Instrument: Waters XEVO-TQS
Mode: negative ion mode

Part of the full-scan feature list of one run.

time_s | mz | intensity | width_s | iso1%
237 | 125.860 | 1.9e6 | 29 | -
237 | 137.128 | 1.8e6 | 47 | -
237 | 200.958 | 1.8e6 | 45 | -
237 | 128.037 | 1.7e6 | 26 | -
240 | 136.744 | 2.2e6 | 34 | -
240 | 126.052 | 1.8e6 | 47 | -
242 | 147.179 | 2.4e6 | 42 | -
242 | 266.641 | 2.0e6 | 32 | -
242 | 156.783 | 2.0e6 | 53 | -
245 | 146.859 | 3.6e6 | 40 | -
245 | 125.924 | 2.5e6 | 8 | -
245 | 127.909 | 1.8e6 | 16 | -
248 | 164.593 | 3.8e6 | 47 | -
248 | 61.451 | 1.9e6 | 92 | -
250 | 121.186 | 3.7e6 | 11 | -
253 | 114.784 | 4.4e6 | 11 | -
253 | 120.802 | 2.6e6 | 61 | -
253 | 127.717 | 1.8e6 | 29 | -
253 | 157.103 | 1.8e6 | 45 | -
256 | 498.567 | 2.3e6 | 50 | -
256 | 283.670 | 2.0e6 | 34 | -
256 | 267.025 | 1.8e6 | 21 | -
258 | 164.722 | 4.8e6 | 26 | -
258 | 255.694 | 1.9e6 | 26 | -
258 | 255.886 | 1.8e6 | 21 | -
261 | 165.170 | 4.6e6 | 97 | -
261 | 120.930 | 2.7e6 | 50 | -
261 | 137.064 | 2.6e6 | 61 | -
261 | 256.206 | 2.1e6 | 18 | -
261 | 137.128 | 2.1e6 | 21 | -
264 | 164.529 | 4.2e6 | 66 | -
264 | 164.465 | 3.6e6 | 50 | -
264 | 201.278 | 1.7e6 | 42 | -
266 | 117.089 | 2.7e6 | 26 | -
266 | 124.003 | 2.6e6 | 37 | -
266 | 135.847 | 1.9e6 | 29 | -
266 | 255.758 | 1.9e6 | 32 | -
271 | 120.866 | 3.9e6 | 21 | -
271 | 120.738 | 2.5e6 | 74 | -
274 | 165.298 | 3.8e6 | 55 | -
274 | 165.362 | 3.2e6 | 24 | -
274 | 187.065 | 1.8e6 | 37 | -
277 | 121.122 | 2.8e6 | 42 | -
277 | 137.192 | 1.8e6 | 69 | -
279 | 165.042 | 6.2e6 | 90 | -
279 | 164.786 | 5.3e6 | 79 | -
279 | 119.137 | 2.0e6 | 34 | -
279 | 498.375 | 1.9e6 | 32 | -
279 | 186.937 | 1.9e6 | 29 | -
282 | 136.936 | 1.9e6 | 53 | -
287 | 179.959 | 3.2e6 | 26 | -
287 | 187.193 | 2.5e6 | 42 | -
287 | 120.674 | 2.1e6 | 58 | -
290 | 62.091 | 6.6e6 | 21 | -
290 | 121.250 | 2.2e6 | 58 | -
290 | 265.041 | 2.2e6 | 24 | -
290 | 125.732 | 1.9e6 | 37 | -
290 | 128.165 | 1.7e6 | 45 | -
295 | 88.662 | 1.9e6 | 37 | -
300 | 341.221 | 1.7e6 | 18 | -
300 | 264.785 | 1.7e6 | 34 | -
300 | 255.822 | 1.7e6 | 42 | -
303 | 478.147 | 2.6e6 | 40 | -
303 | 117.153 | 2.5e6 | 34 | -
303 | 179.639 | 2.4e6 | 26 | -
303 | 478.531 | 1.8e6 | 21 | -
303 | 159.024 | 1.8e6 | 40 | -
306 | 180.343 | 2.1e6 | 24 | -
306 | 200.894 | 1.9e6 | 55 | -
308 | 61.579 | 4.2e6 | 90 | -
308 | 201.214 | 1.9e6 | 53 | -
311 | 478.083 | 3.3e6 | 21 | -
311 | 151.405 | 2.9e6 | 13 | -
311 | 451.134 | 1.8e6 | 29 | -
311 | 123.555 | 1.7e6 | 55 | -
311 | 451.198 | 1.7e6 | 24 | -
314 | 118.817 | 2.6e6 | 21 | -
316 | 115.040 | 3.4e6 | 16 | -
319 | 164.593 | 4.1e6 | 21 | -
322 | 200.958 | 1.8e6 | 113 | -
324 | 164.914 | 5.4e6 | 126 | -
324 | 172.596 | 3.4e6 | 16 | -
324 | 201.086 | 1.8e6 | 13 | -
329 | 114.528 | 1.8e6 | 148 | -
335 | 146.603 | 1.9e6 | 50 | -
340 | 165.234 | 4.3e6 | 108 | -
340 | 118.753 | 2.2e6 | 76 | -
340 | 119.265 | 1.8e6 | 29 | -
343 | 118.945 | 2.1e6 | 34 | -
345 | 201.150 | 1.7e6 | 95 | -
348 | 173.236 | 2.0e6 | 47 | -
348 | 200.701 | 2.0e6 | 16 | -
353 | 164.658 | 5.0e6 | 45 | -
353 | 137.000 | 2.6e6 | 13 | -
353 | 216.514 | 1.7e6 | 13 | -
353 | 128.101 | 1.7e6 | 34 | -
356 | 140.969 | 3.5e6 | 21 | -
356 | 196.796 | 1.9e6 | 37 | -
361 | 134.759 | 2.0e6 | 34 | -
361 | 498.631 | 1.8e6 | 53 | -
361 | 172.468 | 1.8e6 | 13 | -
364 | 58.442 | 2.0e6 | 84 | -
364 | 157.039 | 1.8e6 | 26 | -
366 | 119.009 | 2.3e6 | 45 | -
369 | 196.924 | 1.8e6 | 32 | -
369 | 136.680 | 1.7e6 | 100 | -
374 | 195.132 | 1.7e6 | 40 | -
377 | 118.689 | 1.9e6 | 26 | -
377 | 88.982 | 1.8e6 | 24 | -
379 | 136.808 | 1.8e6 | 37 | -
382 | 115.232 | 2.8e6 | 16 | -
387 | 172.724 | 2.2e6 | 53 | -
387 | 146.795 | 2.2e6 | 16 | -
387 | 194.555 | 1.7e6 | 42 | -
387 | 117.217 | 1.7e6 | 21 | -
390 | 119.265 | 1.9e6 | 16 | -
393 | 477.891 | 2.1e6 | 37 | -
398 | 265.041 | 1.8e6 | 34 | -
398 | 194.940 | 1.7e6 | 45 | -
401 | 232.967 | 2.2e6 | 18 | -
401 | 154.734 | 1.8e6 | 21 | -
403 | 196.796 | 2.0e6 | 21 | -
406 | 95.192 | 3.5e6 | 21 | -
406 | 151.405 | 2.0e6 | 29 | -
406 | 293.017 | 1.9e6 | 18 | -
408 | 136.680 | 2.9e6 | 11 | -
408 | 194.619 | 2.3e6 | 16 | -
411 | 114.976 | 3.5e6 | 24 | -
411 | 137.000 | 2.4e6 | 16 | -
411 | 128.037 | 2.3e6 | 18 | -
414 | 146.859 | 2.2e6 | 16 | -
416 | 114.656 | 3.3e6 | 37 | -
419 | 135.911 | 2.0e6 | 18 | -
422 | 154.734 | 2.3e6 | 13 | -
422 | 450.942 | 2.1e6 | 66 | -
424 | 217.219 | 2.3e6 | 18 | -
424 | 241.162 | 1.9e6 | 40 | -
427 | 216.642 | 2.4e6 | 74 | -
427 | 154.926 | 2.2e6 | 16 | -
427 | 201.022 | 2.0e6 | 82 | -
427 | 117.217 | 1.9e6 | 142 | -
427 | 157.167 | 1.8e6 | 32 | -
430 | 158.703 | 1.9e6 | 26 | -
430 | 154.862 | 1.7e6 | 34 | -
432 | 164.529 | 4.2e6 | 21 | -
432 | 134.951 | 1.9e6 | 24 | -
432 | 237.961 | 1.7e6 | 13 | -
435 | 96.857 | 6.8e6 | 16 | -
435 | 96.601 | 4.1e6 | 18 | -
435 | 96.665 | 4.1e6 | 13 | -
435 | 165.298 | 3.1e6 | 76 | -
435 | 240.778 | 2.8e6 | 16 | -
435 | 134.887 | 2.2e6 | 32 | -
435 | 217.027 | 2.2e6 | 140 | -
435 | 240.906 | 2.1e6 | 24 | -
435 | 136.808 | 2.0e6 | 45 | -
435 | 237.769 | 2.0e6 | 16 | -
435 | 240.970 | 1.9e6 | 18 | -
435 | 241.098 | 1.8e6 | 18 | -
435 | 134.759 | 1.8e6 | 29 | -
435 | 478.467 | 1.7e6 | 21 | -
435 | 156.847 | 1.7e6 | 53 | -
435 | 293.081 | 1.7e6 | 40 | -
437 | 164.978 | 6.7e6 | 32 | -
437 | 164.850 | 5.9e6 | 40 | -
437 | 97.113 | 4.8e6 | 16 | -
437 | 96.729 | 4.2e6 | 16 | -
437 | 97.177 | 3.5e6 | 13 | -
437 | 240.842 | 3.0e6 | 34 | -
437 | 196.988 | 1.8e6 | 13 | -
437 | 127.973 | 1.8e6 | 53 | -
440 | 165.106 | 6.4e6 | 18 | -
440 | 96.921 | 5.0e6 | 18 | -
440 | 97.049 | 4.6e6 | 16 | -
440 | 96.793 | 4.1e6 | 18 | -
440 | 141.097 | 3.9e6 | 16 | -
440 | 96.537 | 3.5e6 | 18 | -
440 | 217.283 | 2.6e6 | 34 | -
440 | 96.473 | 2.4e6 | 29 | -
440 | 241.034 | 2.3e6 | 58 | -
440 | 97.241 | 2.3e6 | 26 | -
440 | 97.305 | 2.0e6 | 13 | -
443 | 165.234 | 4.6e6 | 18 | -
443 | 96.985 | 3.4e6 | 21 | -
443 | 165.362 | 2.7e6 | 34 | -
445 | 216.835 | 2.4e6 | 124 | -
445 | 217.155 | 2.4e6 | 58 | -
448 | 121.314 | 1.9e6 | 100 | -
448 | 236.937 | 1.7e6 | 42 | -
451 | 211.009 | 1.8e6 | 16 | -
453 | 216.963 | 4.2e6 | 18 | -
453 | 196.860 | 2.5e6 | 24 | -
453 | 216.899 | 2.4e6 | 16 | -
453 | 201.022 | 2.1e6 | 24 | -
453 | 209.024 | 2.1e6 | 8 | -
456 | 140.841 | 3.7e6 | 11 | -
456 | 292.825 | 1.9e6 | 29 | -
459 | 216.707 | 3.2e6 | 50 | -
459 | 292.953 | 2.4e6 | 40 | -
459 | 121.058 | 2.3e6 | 26 | -
